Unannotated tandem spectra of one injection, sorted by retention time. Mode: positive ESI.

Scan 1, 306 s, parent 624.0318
289.9431; 1 | 331.9525; 2 | 351.9588; 1 | 393.9695; 3 | 413.9756; 2 | 415.9696; 2 | 455.9855; 2 | 475.9928; 3 | 477.9878; 5 | 540.0041; 12 | 541.0074; 2 | 558.0143; 4 | 622.0286; 100 | 624.0327; 3

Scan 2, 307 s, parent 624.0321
289.9400; 1 | 331.9522; 2 | 351.9599; 1 | 393.9697; 4 | 413.9727; 2 | 415.9718; 2 | 455.9855; 3 | 475.9917; 3 | 477.9877; 6 | 540.0045; 12 | 541.0059; 2 | 558.0141; 4 | 622.0287; 100 | 624.0312; 3

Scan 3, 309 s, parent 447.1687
132.0956; 9 | 140.0714; 9 | 149.0576; 15 | 161.0366; 13 | 169.0721; 10 | 175.0357; 9 | 214.9141; 11 | 227.0516; 11 | 259.0092; 28 | 270.0798; 9 | 335.0439; 36 | 391.1050; 100 | 392.1075; 18 | 447.1628; 24

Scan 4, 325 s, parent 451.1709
125.1328; 12 | 133.0639; 16 | 180.9269; 15 | 208.0662; 11 | 219.9967; 10 | 229.7341; 12 | 270.0112; 12 | 279.2076; 11 | 313.2029; 10 | 323.2270; 11 | 335.2155; 12 | 359.2527; 14 | 449.2968; 17 | 451.1715; 100

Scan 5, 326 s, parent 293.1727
105.0678; 8 | 107.0865; 12 | 115.0550; 12 | 115.9630; 20 | 117.9594; 12 | 119.0851; 100 | 119.9512; 12 | 120.0877; 13 | 121.0640; 8 | 135.0815; 9 | 135.9685; 11 | 140.9998; 8 | 159.1147; 18 | 247.9005; 8

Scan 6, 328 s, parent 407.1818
113.9669; 10 | 159.1147; 12 | 174.9795; 10 | 189.0915; 10 | 210.8798; 11 | 213.0387; 11 | 237.1089; 10 | 273.1113; 10 | 279.1662; 12 | 284.0404; 10 | 297.9835; 10 | 299.1547; 11 | 337.1996; 12 | 407.1797; 100

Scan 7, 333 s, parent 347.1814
120.0927; 10 | 154.8214; 10 | 165.9565; 11 | 184.0767; 11 | 213.9826; 10 | 220.9500; 9 | 227.8669; 10 | 244.1249; 9 | 262.1132; 9 | 275.1009; 9 | 291.1193; 29 | 327.1902; 9 | 343.2532; 15 | 347.1811; 100

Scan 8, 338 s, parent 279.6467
104.1074; 60 | 112.9909; 26 | 118.9194; 17 | 124.9991; 26 | 136.9308; 97 | 154.9433; 19 | 162.9460; 47 | 166.0611; 19 | 180.9558; 45 | 181.9603; 17 | 184.0725; 100 | 192.9579; 19 | 198.9653; 19 | 210.9658; 21

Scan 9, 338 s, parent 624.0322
289.9412; 1 | 331.9520; 2 | 351.9597; 1 | 393.9699; 3 | 413.9759; 2 | 415.9725; 2 | 455.9856; 3 | 475.9911; 3 | 477.9879; 5 | 540.0052; 13 | 541.0079; 2 | 558.0146; 4 | 622.0285; 100 | 624.0319; 3

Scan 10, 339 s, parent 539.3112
104.1073; 46 | 146.9812; 21 | 184.0731; 8 | 240.1014; 5 | 337.2046; 4 | 337.2722; 15 | 338.2739; 3 | 439.2178; 4 | 473.1985; 7 | 474.1985; 3 | 483.2461; 100 | 484.2489; 12 | 502.3293; 10 | 509.7733; 4

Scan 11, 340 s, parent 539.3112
104.1074; 36 | 133.1044; 11 | 140.0691; 16 | 146.9810; 35 | 184.0692; 9 | 293.1686; 8 | 329.1530; 9 | 331.1370; 9 | 337.2002; 12 | 337.2695; 9 | 337.3217; 11 | 483.2444; 100 | 484.2529; 8 | 503.3361; 8

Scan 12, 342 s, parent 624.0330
289.9426; 1 | 331.9519; 2 | 351.9577; 1 | 393.9688; 3 | 413.9751; 2 | 415.9726; 2 | 455.9856; 3 | 475.9904; 3 | 477.9879; 5 | 540.0042; 12 | 541.0064; 2 | 558.0143; 5 | 622.0287; 100 | 624.0317; 2

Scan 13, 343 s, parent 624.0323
331.9531; 2 | 351.9603; 1 | 373.9637; 1 | 393.9687; 4 | 413.9759; 2 | 415.9709; 2 | 455.9847; 3 | 475.9927; 3 | 477.9869; 6 | 540.0046; 13 | 541.0070; 2 | 558.0145; 4 | 622.0289; 100 | 624.0308; 2

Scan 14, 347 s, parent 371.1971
128.0604; 2 | 147.1152; 3 | 175.0148; 100 | 176.0170; 10 | 187.0144; 3 | 193.0260; 4 | 229.0620; 4 | 231.0763; 19 | 232.0804; 3 | 241.0606; 5 | 259.0726; 19 | 315.1341; 51 | 316.1369; 6 | 371.1929; 4

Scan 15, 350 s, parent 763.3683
184.0724; 32 | 185.0757; 5 | 313.2769; 3 | 371.1963; 3 | 391.2469; 2 | 391.2765; 2 | 392.3100; 2 | 393.1784; 100 | 393.2420; 6 | 394.1825; 27 | 395.1854; 6 | 395.2734; 2 | 760.5805; 2 | 761.5824; 3

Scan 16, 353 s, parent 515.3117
104.1073; 33 | 146.9815; 21 | 162.9467; 4 | 180.9568; 4 | 184.0738; 5 | 313.2726; 23 | 314.2753; 4 | 449.1960; 2 | 459.2473; 100 | 460.2496; 10 | 478.2608; 3 | 478.3285; 7 | 485.7751; 2 | 515.3104; 2

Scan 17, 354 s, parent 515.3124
104.1076; 48 | 105.1109; 3 | 146.9816; 23 | 162.9465; 6 | 180.9576; 4 | 184.0728; 5 | 240.0987; 3 | 313.2724; 28 | 334.9607; 3 | 415.2209; 4 | 419.2575; 2 | 459.2473; 100 | 460.2510; 11 | 478.3266; 8

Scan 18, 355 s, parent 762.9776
104.1054; 31 | 124.9972; 6 | 184.0728; 100 | 185.0774; 15 | 289.1765; 5 | 313.2741; 6 | 459.2468; 11 | 478.3253; 9 | 496.3405; 10 | 515.3069; 19 | 518.3186; 13 | 555.2363; 5 | 670.2669; 6 | 760.5731; 9

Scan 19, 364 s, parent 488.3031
155.0085; 9 | 235.1693; 11 | 257.1506; 100 | 263.1447; 12 | 272.1519; 24 | 275.1616; 16 | 281.1572; 81 | 282.1598; 9 | 313.2719; 52 | 314.2772; 23 | 380.2276; 89 | 380.7310; 24 | 381.2308; 9 | 389.2307; 21

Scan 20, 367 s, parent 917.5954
155.0108; 8 | 216.0625; 10 | 266.2833; 15 | 284.2945; 13 | 339.2882; 100 | 340.2918; 36 | 419.2548; 11 | 420.2836; 12 | 438.2968; 76 | 439.3025; 13 | 462.2957; 35 | 463.3007; 8 | 480.3080; 97 | 481.3102; 29

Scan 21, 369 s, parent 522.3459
104.1057; 17 | 124.9977; 7 | 166.0593; 2 | 184.0708; 100 | 185.0732; 6 | 258.1047; 3 | 339.2817; 4 | 504.3335; 4 | 505.3364; 1 | 522.3441; 18

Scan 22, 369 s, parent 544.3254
104.1050; 27 | 146.9789; 20 | 184.0702; 7 | 240.0943; 2 | 339.2072; 2 | 339.2810; 17 | 340.2859; 5 | 441.2262; 4 | 476.2075; 2 | 485.2528; 100 | 486.2563; 30 | 487.2601; 5 | 504.3342; 3 | 544.3242; 22

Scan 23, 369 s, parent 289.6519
102.0890; 37 | 104.1069; 18 | 130.9960; 27 | 184.0688; 100 | 184.9273; 21 | 196.9268; 31 | 199.9326; 30 | 206.9205; 23 | 237.9863; 58 | 240.0927; 23 | 256.0012; 32 | 258.0014; 23 | 259.9924; 22 | 269.0007; 18

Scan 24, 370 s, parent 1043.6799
104.1053; 14 | 184.0697; 21 | 185.0713; 1 | 258.1024; 1 | 504.3340; 6 | 505.3392; 2 | 522.3439; 100 | 523.3467; 29 | 524.3505; 4 | 536.3580; 2 | 625.4431; 1 | 1043.6790; 11

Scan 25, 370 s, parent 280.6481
104.1053; 29 | 112.9890; 28 | 118.9189; 19 | 124.9970; 29 | 135.9196; 16 | 136.9296; 31 | 154.9394; 18 | 162.9419; 36 | 163.0111; 14 | 180.9546; 20 | 184.0702; 100 | 192.9521; 15 | 198.9637; 18 | 210.9626; 14

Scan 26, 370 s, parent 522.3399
104.1043; 30 | 105.1068; 2 | 124.9960; 11 | 166.0567; 3 | 184.0684; 100 | 185.0702; 10 | 186.0704; 1 | 258.1002; 4 | 339.2769; 6 | 340.2792; 1 | 504.3255; 6 | 505.3282; 2 | 522.3372; 24

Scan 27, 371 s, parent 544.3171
104.1039; 32 | 146.9767; 20 | 184.0662; 4 | 321.2004; 2 | 339.2758; 16 | 340.2786; 5 | 441.2196; 4 | 475.1929; 2 | 485.2450; 100 | 486.2478; 28 | 487.2494; 6 | 504.3233; 4 | 505.3286; 2 | 544.3159; 21

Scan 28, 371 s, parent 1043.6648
104.1036; 14 | 184.0668; 23 | 185.0705; 2 | 258.1000; 1 | 504.3253; 5 | 505.3313; 1 | 522.3354; 100 | 523.3388; 25 | 524.3417; 4 | 536.3502; 2 | 544.3141; 1 | 625.4303; 1 | 1043.6639; 9

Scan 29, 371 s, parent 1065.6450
104.1039; 34 | 105.1091; 2 | 184.0669; 3 | 485.2445; 35 | 486.2489; 11 | 487.2439; 2 | 504.3226; 2 | 505.3260; 2 | 522.3348; 10 | 544.3160; 100 | 544.3951; 3 | 545.3180; 34 | 546.3253; 7 | 1065.6472; 11

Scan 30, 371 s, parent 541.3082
104.1039; 45 | 105.1071; 3 | 146.9760; 20 | 184.0656; 7 | 240.0899; 4 | 339.2062; 4 | 339.2756; 20 | 340.2787; 6 | 441.2199; 5 | 475.1927; 5 | 485.2447; 100 | 486.2475; 12 | 504.3252; 9 | 505.3260; 4

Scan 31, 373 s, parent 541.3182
104.1064; 24 | 125.0931; 7 | 146.9800; 27 | 179.1009; 7 | 184.0716; 18 | 265.2430; 9 | 295.9375; 7 | 339.2807; 30 | 353.1607; 7 | 475.2009; 9 | 485.2528; 100 | 486.2655; 7 | 504.3328; 17 | 511.7688; 9

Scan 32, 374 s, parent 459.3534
109.1013; 8 | 149.0542; 8 | 217.0673; 8 | 224.9600; 8 | 231.9602; 8 | 240.1014; 9 | 282.9470; 8 | 291.0745; 8 | 331.0311; 10 | 347.1425; 9 | 359.2343; 11 | 407.8831; 8 | 414.3841; 11 | 459.3535; 100

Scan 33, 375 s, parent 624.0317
289.9416; 1 | 331.9545; 2 | 351.9577; 1 | 393.9695; 3 | 413.9764; 2 | 415.9716; 2 | 455.9852; 3 | 475.9914; 3 | 477.9880; 6 | 540.0045; 13 | 541.0056; 2 | 558.0146; 4 | 622.0285; 100 | 624.0303; 3

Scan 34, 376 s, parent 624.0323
331.9531; 2 | 351.9592; 1 | 393.9713; 3 | 413.9758; 2 | 415.9715; 2 | 455.9857; 3 | 475.9932; 3 | 477.9879; 5 | 540.0058; 13 | 541.0049; 2 | 558.0152; 4 | 622.0289; 100 | 624.0322; 3

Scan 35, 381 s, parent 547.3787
126.1422; 6 | 133.0638; 6 | 184.0708; 15 | 194.8531; 7 | 258.1126; 6 | 268.0161; 6 | 284.2959; 6 | 318.7566; 7 | 365.2999; 14 | 369.1880; 8 | 376.7388; 6 | 459.2101; 8 | 485.2685; 8 | 547.3798; 100

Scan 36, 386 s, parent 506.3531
104.1076; 72 | 124.9989; 34 | 166.0619; 12 | 181.0241; 36 | 184.0732; 100 | 218.0554; 10 | 224.9332; 12 | 225.1807; 9 | 240.1000; 42 | 241.1003; 11 | 366.3036; 11 | 367.2833; 26 | 383.0987; 11 | 506.3578; 79

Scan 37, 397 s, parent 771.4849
184.0744; 20 | 207.9947; 4 | 209.1171; 4 | 231.0437; 4 | 321.1744; 4 | 342.3029; 4 | 407.2529; 4 | 433.0696; 4 | 484.2051; 4 | 627.1330; 4 | 659.7359; 4 | 717.4677; 4 | 740.4204; 4 | 771.4835; 100

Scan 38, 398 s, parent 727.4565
184.0707; 5 | 199.1018; 3 | 243.1331; 3 | 266.8687; 3 | 292.2353; 3 | 313.0017; 3 | 341.3009; 4 | 360.9013; 2 | 405.2336; 3 | 422.4426; 3 | 431.9410; 4 | 486.2172; 3 | 526.7997; 3 | 727.4583; 100

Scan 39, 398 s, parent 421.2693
115.9661; 10 | 147.0443; 8 | 159.0497; 9 | 159.0848; 9 | 171.0628; 8 | 192.9570; 8 | 200.0959; 9 | 235.1650; 14 | 243.9326; 9 | 259.9649; 11 | 263.0507; 8 | 285.1073; 10 | 419.1807; 100 | 419.2759; 15

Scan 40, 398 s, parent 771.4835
104.0535; 3 | 184.0726; 12 | 227.1266; 3 | 255.0369; 3 | 309.0195; 3 | 311.2634; 3 | 341.3027; 3 | 419.1758; 5 | 422.9125; 3 | 460.9462; 3 | 471.2281; 4 | 618.5660; 3 | 688.3315; 3 | 771.4833; 100

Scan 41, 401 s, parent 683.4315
154.9305; 1 | 178.1147; 1 | 184.0736; 5 | 185.0767; 1 | 210.1187; 1 | 221.1542; 1 | 248.1920; 1 | 326.7162; 1 | 390.0141; 1 | 448.9987; 1 | 499.0266; 1 | 563.0953; 1 | 583.2388; 1 | 683.4323; 100

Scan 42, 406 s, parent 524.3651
104.1063; 20 | 105.1103; 2 | 124.9990; 5 | 166.0607; 1 | 184.0719; 100 | 185.0746; 6 | 258.1058; 3 | 341.3005; 8 | 506.3533; 4 | 507.3570; 2 | 524.3646; 16

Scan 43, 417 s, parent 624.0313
331.9518; 2 | 393.9692; 3 | 413.9748; 2 | 415.9714; 2 | 455.9854; 3 | 457.9804; 1 | 475.9911; 3 | 477.9874; 4 | 540.0040; 12 | 541.0069; 2 | 558.0145; 4 | 622.0295; 100 | 624.0326; 2

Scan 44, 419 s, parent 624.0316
289.9437; 1 | 331.9525; 2 | 351.9594; 1 | 393.9693; 3 | 413.9761; 2 | 415.9720; 2 | 455.9859; 2 | 475.9933; 4 | 477.9872; 7 | 540.0046; 13 | 541.0081; 2 | 558.0157; 4 | 622.0291; 100 | 624.0304; 3

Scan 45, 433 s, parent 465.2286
161.0909; 4 | 294.3083; 6 | 295.3225; 3 | 309.1172; 5 | 312.3210; 4 | 332.1225; 2 | 333.1240; 2 | 339.2866; 2 | 409.1669; 23 | 410.1712; 6 | 411.1680; 2 | 463.2021; 2 | 463.2925; 9 | 465.2286; 100

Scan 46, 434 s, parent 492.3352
98.9824; 8 | 142.0226; 8 | 320.3250; 100 | 321.3280; 29 | 322.3362; 13 | 338.3345; 30 | 339.3380; 14 | 340.3416; 7 | 388.1835; 15 | 389.1974; 7 | 413.3128; 10 | 418.3013; 11 | 474.3218; 12 | 492.3357; 14

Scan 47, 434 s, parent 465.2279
230.8194; 3 | 249.1217; 3 | 278.0353; 3 | 294.3105; 10 | 309.0143; 3 | 309.1184; 6 | 312.3180; 4 | 353.1082; 5 | 354.1018; 3 | 391.1624; 3 | 409.1676; 26 | 410.1653; 6 | 463.2929; 12 | 465.2282; 100

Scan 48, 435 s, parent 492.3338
98.9813; 8 | 151.1460; 8 | 155.0073; 10 | 184.0711; 17 | 222.2206; 8 | 227.0672; 8 | 320.3239; 100 | 321.3286; 38 | 338.3338; 32 | 339.3398; 9 | 373.2183; 19 | 388.1873; 11 | 474.3225; 20 | 492.3346; 27

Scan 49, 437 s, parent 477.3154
101.0623; 11 | 111.9770; 9 | 133.0615; 9 | 174.9927; 10 | 185.9451; 10 | 243.1168; 10 | 261.1488; 9 | 315.3905; 10 | 344.9053; 9 | 394.6952; 10 | 427.2072; 9 | 469.9043; 9 | 475.3362; 18 | 477.3164; 100

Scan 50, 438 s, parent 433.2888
90.9460; 7 | 119.0845; 6 | 133.0661; 7 | 174.1498; 7 | 210.2051; 6 | 250.7979; 6 | 319.2278; 7 | 327.1870; 7 | 331.1830; 7 | 380.8125; 7 | 391.1884; 18 | 409.1949; 8 | 431.2494; 9 | 433.2926; 100

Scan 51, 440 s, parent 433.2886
137.1231; 12 | 181.0528; 14 | 197.0514; 11 | 202.9517; 12 | 203.0168; 17 | 227.1028; 11 | 245.0517; 10 | 282.1786; 11 | 283.1645; 11 | 319.1118; 13 | 321.2318; 23 | 322.2424; 15 | 328.1731; 13 | 433.2904; 100

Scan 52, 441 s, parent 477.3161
91.0559; 7 | 125.0552; 9 | 130.9718; 13 | 130.9991; 10 | 169.0216; 11 | 181.1973; 9 | 233.1576; 13 | 260.9402; 10 | 272.9789; 9 | 280.8745; 7 | 308.3328; 10 | 327.3561; 10 | 365.2648; 7 | 477.3177; 100

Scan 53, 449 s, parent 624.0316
289.9421; 1 | 331.9522; 2 | 351.9581; 1 | 393.9689; 4 | 413.9744; 2 | 415.9710; 2 | 455.9850; 2 | 475.9917; 3 | 477.9877; 6 | 540.0044; 15 | 541.0072; 1 | 558.0127; 4 | 622.0286; 100 | 624.0326; 3

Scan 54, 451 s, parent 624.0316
331.9531; 2 | 351.9584; 2 | 393.9694; 4 | 413.9753; 2 | 415.9715; 2 | 455.9863; 3 | 475.9941; 3 | 477.9885; 5 | 540.0045; 12 | 541.0067; 2 | 558.0151; 4 | 565.2088; 1 | 622.0291; 100 | 624.0325; 2

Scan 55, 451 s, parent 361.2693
135.1170; 13 | 178.0006; 9 | 184.0337; 15 | 184.0796; 9 | 207.0183; 10 | 215.7952; 9 | 235.0096; 11 | 241.9684; 9 | 311.1898; 10 | 325.2089; 11 | 337.0872; 9 | 350.7479; 10 | 354.7499; 11 | 361.2709; 100

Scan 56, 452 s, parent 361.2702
163.1109; 15 | 170.9928; 12 | 175.1427; 12 | 187.1478; 15 | 212.9460; 14 | 229.0479; 11 | 235.0401; 11 | 241.1219; 12 | 253.1422; 12 | 288.9636; 12 | 316.2030; 12 | 355.2256; 11 | 359.2644; 11 | 361.2701; 100

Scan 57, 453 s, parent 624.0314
289.9424; 2 | 331.9528; 2 | 351.9593; 1 | 393.9698; 3 | 413.9752; 3 | 415.9703; 2 | 455.9850; 3 | 475.9928; 3 | 477.9874; 5 | 540.0043; 14 | 541.0075; 2 | 558.0150; 4 | 622.0289; 100 | 624.0314; 2

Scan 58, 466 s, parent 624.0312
269.9375; 1 | 331.9529; 2 | 351.9565; 2 | 393.9695; 2 | 413.9763; 2 | 415.9717; 2 | 455.9863; 3 | 475.9927; 3 | 477.9875; 6 | 540.0044; 12 | 541.0063; 2 | 558.0136; 4 | 622.0289; 100 | 624.0334; 3

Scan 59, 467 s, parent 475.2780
134.9811; 29 | 179.1030; 6 | 209.0165; 10 | 224.9810; 10 | 285.2744; 8 | 313.1848; 6 | 340.2495; 8 | 341.3046; 19 | 342.3080; 9 | 343.3136; 10 | 443.2459; 8 | 445.2497; 7 | 457.2664; 13 | 475.2747; 100

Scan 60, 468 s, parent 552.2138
104.1071; 16 | 184.0729; 24 | 210.9391; 17 | 211.9160; 55 | 229.9264; 56 | 230.9327; 23 | 239.9574; 30 | 242.9544; 20 | 244.9527; 16 | 245.9582; 17 | 247.9374; 66 | 267.9416; 18 | 285.9533; 100 | 286.9558; 15

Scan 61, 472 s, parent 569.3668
115.9548; 72 | 128.9631; 28 | 129.9688; 37 | 226.0240; 30 | 226.0620; 33 | 238.9337; 27 | 266.0459; 27 | 282.1263; 100 | 283.1309; 33 | 284.1367; 68 | 299.1253; 32 | 301.1397; 34 | 310.1731; 27 | 319.1585; 30

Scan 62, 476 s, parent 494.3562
155.0093; 14 | 184.0724; 2 | 322.3441; 100 | 323.3454; 35 | 323.3939; 3 | 324.3536; 4 | 340.3542; 27 | 341.3553; 8 | 342.3618; 3 | 420.3182; 9 | 421.3165; 3 | 476.3463; 9 | 477.3510; 3 | 494.3529; 15

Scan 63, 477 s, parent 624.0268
331.9520; 2 | 351.9577; 1 | 353.9523; 1 | 393.9666; 4 | 413.9737; 2 | 415.9673; 2 | 455.9829; 3 | 475.9893; 3 | 477.9846; 5 | 540.0013; 12 | 541.0049; 2 | 558.0118; 4 | 622.0251; 100 | 624.0288; 2

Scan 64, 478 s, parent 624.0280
289.9414; 1 | 331.9503; 2 | 351.9567; 1 | 393.9663; 3 | 413.9724; 2 | 415.9689; 2 | 455.9839; 3 | 475.9883; 3 | 477.9853; 5 | 540.0010; 11 | 541.0030; 2 | 558.0118; 4 | 622.0251; 100 | 624.0279; 2

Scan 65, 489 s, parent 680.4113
109.1035; 6 | 124.9991; 9 | 155.1099; 8 | 184.0733; 100 | 185.0756; 6 | 229.1447; 13 | 242.1362; 9 | 267.2668; 4 | 341.2997; 7 | 354.3045; 5 | 495.4017; 88 | 496.4043; 29 | 678.4637; 9 | 678.4714; 10

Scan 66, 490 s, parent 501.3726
115.1244; 14 | 127.9931; 17 | 131.9656; 16 | 134.9803; 14 | 155.1385; 14 | 171.0996; 20 | 233.1510; 16 | 238.1221; 15 | 252.8800; 15 | 280.0857; 14 | 361.3021; 15 | 371.3610; 15 | 389.2179; 16 | 501.3744; 100

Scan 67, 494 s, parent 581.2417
163.0183; 15 | 169.0777; 18 | 184.0744; 27 | 219.1736; 15 | 239.0475; 26 | 337.0240; 46 | 363.1768; 17 | 393.0868; 50 | 394.0874; 15 | 469.1182; 44 | 525.1771; 100 | 526.1793; 40 | 579.3747; 18 | 581.2438; 27

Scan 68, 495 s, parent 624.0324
289.9424; 1 | 331.9515; 2 | 351.9571; 2 | 393.9698; 4 | 413.9756; 2 | 415.9705; 3 | 455.9862; 2 | 475.9918; 3 | 477.9887; 6 | 540.0045; 15 | 541.0069; 2 | 558.0151; 5 | 622.0289; 100 | 624.0309; 2

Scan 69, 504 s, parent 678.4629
114.0894; 3 | 136.0025; 3 | 184.0716; 100 | 185.0754; 11 | 186.0773; 4 | 207.1285; 3 | 279.1628; 4 | 281.9829; 3 | 321.2345; 5 | 336.1701; 3 | 351.2471; 11 | 352.2541; 4 | 581.2265; 4 | 678.4646; 12

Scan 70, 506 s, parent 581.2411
85.0307; 13 | 135.1253; 13 | 179.1045; 23 | 189.1628; 24 | 217.0058; 14 | 239.0466; 26 | 337.0214; 46 | 393.0851; 38 | 413.0620; 14 | 469.1199; 37 | 525.1793; 100 | 526.1767; 27 | 527.1747; 13 | 581.2391; 48

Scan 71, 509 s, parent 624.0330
289.9435; 1 | 331.9531; 2 | 351.9594; 1 | 393.9684; 3 | 413.9759; 3 | 415.9711; 2 | 455.9845; 2 | 475.9930; 3 | 477.9877; 5 | 540.0048; 12 | 541.0068; 2 | 558.0157; 4 | 622.0291; 100 | 624.0323; 2

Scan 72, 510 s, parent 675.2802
112.9191; 5 | 125.0107; 5 | 184.0733; 15 | 229.9484; 6 | 361.1622; 5 | 361.2097; 7 | 363.2858; 5 | 367.1880; 6 | 409.1743; 6 | 593.1407; 7 | 619.1796; 5 | 649.0300; 5 | 672.5591; 5 | 675.2810; 100

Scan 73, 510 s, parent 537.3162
138.9282; 13 | 149.0616; 12 | 267.9426; 13 | 268.9446; 13 | 292.1419; 12 | 367.2004; 14 | 397.3687; 18 | 463.2443; 45 | 491.3085; 27 | 497.2799; 31 | 498.2757; 15 | 505.0795; 12 | 519.3064; 16 | 537.3177; 100

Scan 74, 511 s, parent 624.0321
331.9521; 3 | 351.9600; 1 | 353.9548; 1 | 393.9702; 3 | 413.9755; 3 | 415.9724; 2 | 455.9854; 3 | 475.9911; 4 | 477.9876; 6 | 540.0046; 12 | 541.0064; 1 | 558.0151; 5 | 622.0286; 100 | 624.0333; 2

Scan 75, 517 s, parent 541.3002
163.1004; 5 | 311.1570; 6 | 321.2019; 6 | 325.1699; 44 | 326.1721; 17 | 327.1782; 6 | 355.1473; 6 | 369.1581; 8 | 370.1666; 30 | 371.1697; 10 | 478.3195; 8 | 485.2383; 100 | 486.2417; 37 | 487.2496; 11

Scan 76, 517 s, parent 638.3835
166.0039; 19 | 181.9963; 24 | 210.0282; 28 | 214.0379; 26 | 221.0222; 21 | 239.0266; 28 | 273.0512; 21 | 312.1442; 20 | 334.1512; 36 | 335.1588; 30 | 340.1403; 20 | 353.1711; 23 | 358.1552; 100 | 359.1569; 77

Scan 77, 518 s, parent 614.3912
236.0449; 15 | 238.0613; 33 | 275.0717; 15 | 277.0840; 33 | 278.0916; 22 | 295.0966; 21 | 330.1168; 13 | 332.1355; 29 | 333.1450; 21 | 334.1560; 100 | 335.1586; 44 | 336.1658; 14 | 352.1725; 12 | 353.1667; 21

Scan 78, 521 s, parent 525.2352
159.9736; 4 | 183.1181; 4 | 240.9449; 4 | 295.2016; 4 | 299.8602; 4 | 330.3118; 4 | 341.3075; 8 | 349.1528; 4 | 391.1592; 7 | 403.0879; 5 | 478.3291; 7 | 485.2795; 4 | 504.3539; 5 | 525.2361; 100

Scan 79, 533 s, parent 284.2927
115.9641; 11 | 116.1076; 26 | 130.1497; 10 | 145.1081; 11 | 192.8730; 11 | 194.8681; 11 | 202.8639; 14 | 208.8759; 14 | 210.8820; 20 | 215.8900; 16 | 217.8756; 11 | 218.8661; 12 | 233.8987; 21 | 284.2929; 100

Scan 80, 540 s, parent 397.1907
116.9733; 41 | 126.9676; 46 | 141.0195; 44 | 156.9809; 59 | 158.9935; 65 | 170.9946; 95 | 173.0113; 61 | 174.9902; 100 | 176.9856; 43 | 184.9844; 67 | 185.0094; 38 | 187.0042; 50 | 189.0051; 57 | 331.1762; 41

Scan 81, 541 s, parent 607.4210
113.9768; 31 | 142.0072; 31 | 170.0027; 49 | 184.0174; 54 | 188.0129; 38 | 198.0329; 24 | 310.1581; 100 | 311.1652; 33 | 312.1696; 25 | 329.1755; 43 | 347.1863; 27 | 351.2243; 97 | 352.2368; 25 | 607.4120; 74

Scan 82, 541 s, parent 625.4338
331.9530; 3 | 351.9571; 2 | 393.9695; 3 | 413.9753; 3 | 415.9696; 3 | 455.9859; 3 | 475.9906; 4 | 477.9868; 5 | 478.9928; 2 | 540.0045; 14 | 541.0076; 4 | 558.0163; 5 | 622.0278; 100 | 623.0298; 32

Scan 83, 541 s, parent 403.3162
69.8866; 7 | 117.9602; 10 | 121.9644; 6 | 133.0616; 10 | 133.9718; 10 | 144.9836; 7 | 171.1411; 6 | 174.9981; 6 | 194.9808; 6 | 205.0138; 8 | 211.0389; 7 | 295.1973; 7 | 337.9821; 6 | 403.3162; 100

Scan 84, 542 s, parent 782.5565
124.9972; 4 | 146.9801; 53 | 184.0713; 100 | 321.2892; 3 | 577.5118; 20 | 578.5165; 6 | 599.4934; 27 | 600.4943; 10 | 601.5016; 4 | 723.4828; 23 | 724.4871; 14 | 725.4874; 6 | 738.3276; 3 | 782.5556; 33

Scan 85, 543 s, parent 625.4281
269.9321; 2 | 289.9403; 2 | 310.1556; 3 | 393.9648; 5 | 413.9720; 2 | 415.9673; 3 | 455.9812; 3 | 475.9860; 4 | 477.9857; 6 | 539.9993; 15 | 541.0024; 5 | 558.0081; 5 | 622.0220; 100 | 623.0247; 35

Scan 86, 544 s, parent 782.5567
124.9951; 3 | 146.9796; 41 | 184.0711; 100 | 185.0758; 5 | 420.2560; 3 | 467.2443; 3 | 577.5098; 19 | 578.5170; 8 | 599.4938; 28 | 600.4985; 13 | 723.4843; 32 | 724.4843; 12 | 725.4970; 3 | 782.5562; 30

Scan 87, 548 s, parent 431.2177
113.9798; 8 | 157.0150; 10 | 163.0124; 11 | 167.0135; 8 | 170.9942; 9 | 181.0261; 10 | 184.0762; 14 | 190.0113; 12 | 200.1129; 10 | 210.1043; 8 | 279.1050; 7 | 305.1290; 8 | 348.2509; 8 | 431.2170; 100

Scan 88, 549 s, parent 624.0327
287.9466; 1 | 331.9526; 2 | 393.9700; 4 | 413.9748; 2 | 415.9701; 2 | 455.9870; 2 | 457.9832; 1 | 475.9924; 3 | 477.9871; 5 | 540.0049; 14 | 541.0074; 2 | 558.0132; 4 | 622.0287; 100 | 624.0307; 2

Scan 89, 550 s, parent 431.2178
140.9858; 8 | 174.0004; 9 | 183.0321; 7 | 184.9908; 7 | 189.0098; 12 | 210.0371; 7 | 215.0531; 7 | 257.0027; 11 | 275.9791; 8 | 315.2333; 7 | 318.1680; 7 | 344.3116; 7 | 429.3374; 9 | 431.2170; 100

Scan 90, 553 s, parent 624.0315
289.9428; 1 | 331.9525; 2 | 351.9586; 1 | 393.9680; 3 | 413.9745; 2 | 415.9729; 2 | 455.9861; 2 | 475.9924; 3 | 477.9883; 5 | 540.0050; 15 | 541.0077; 2 | 558.0153; 4 | 622.0289; 100 | 624.0284; 2

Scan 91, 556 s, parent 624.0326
289.9424; 1 | 331.9526; 2 | 351.9579; 2 | 393.9678; 4 | 413.9759; 2 | 415.9712; 2 | 455.9870; 3 | 475.9909; 4 | 477.9882; 5 | 540.0054; 13 | 541.0082; 2 | 558.0146; 5 | 622.0291; 100 | 624.0322; 2

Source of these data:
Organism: Homo sapiens
MS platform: maXis
Study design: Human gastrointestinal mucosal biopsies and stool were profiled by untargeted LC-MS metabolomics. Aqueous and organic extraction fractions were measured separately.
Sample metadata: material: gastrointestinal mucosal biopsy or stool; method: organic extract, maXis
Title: Human dataset
